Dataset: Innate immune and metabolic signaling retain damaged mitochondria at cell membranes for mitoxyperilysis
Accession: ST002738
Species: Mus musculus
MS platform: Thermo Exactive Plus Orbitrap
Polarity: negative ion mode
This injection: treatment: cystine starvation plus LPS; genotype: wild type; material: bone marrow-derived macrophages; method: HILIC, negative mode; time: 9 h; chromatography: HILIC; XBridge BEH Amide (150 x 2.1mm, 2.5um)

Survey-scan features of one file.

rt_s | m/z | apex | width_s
865 | 226.0072 | 3.9e4 | 10
865 | 263.9497 | 3.6e4 | 14
865 | 328.0615 | 3.5e4 | 17
865 | 179.0561 | 2.7e4 | 10
867 | 290.0877 | 4.0e5 | 26
867 | 242.0780 | 2.1e5 | 22
867 | 326.0645 | 8.2e4 | 14
867 | 762.3948 | 6.0e4 | 10
867 | 162.8177 | 4.8e4 | 14
867 | 72.9927 | 4.4e4 | 12
867 | 160.8205 | 3.6e4 | 22
867 | 282.0046 | 3.5e4 | 14
867 | 201.0880 | 3.2e4 | 14
870 | 850.8397 | 3.5e5 | 7
870 | 849.8406 | 2.7e5 | 12
870 | 812.8727 | 2.4e5 | 10
870 | 867.9287 | 1.0e5 | 17
870 | 856.4223 | 9.0e4 | 12
870 | 134.8837 | 7.4e4 | 21
870 | 233.0599 | 6.5e4 | 10
870 | 286.1769 | 3.5e4 | 19
870 | 168.8577 | 3.0e4 | 12
872 | 888.3065 | 1.0e5 | 10
872 | 125.8729 | 6.3e4 | 19
872 | 191.8163 | 6.2e4 | 21
872 | 108.9314 | 5.3e4 | 7
872 | 127.0400 | 4.7e4 | 19
874 | 630.4255 | 9.2e5 | 10
874 | 486.5531 | 9.0e5 | 10
874 | 706.3562 | 8.8e5 | 10
874 | 478.5641 | 8.3e5 | 10
874 | 338.6884 | 8.1e5 | 10
874 | 634.4199 | 7.8e5 | 10
874 | 628.4280 | 7.7e5 | 10
874 | 704.3588 | 7.6e5 | 10
874 | 114.8940 | 7.2e5 | 10
874 | 708.3535 | 6.5e5 | 10
874 | 412.6210 | 4.8e5 | 10
874 | 702.3617 | 4.4e5 | 10
874 | 132.9463 | 4.4e5 | 10
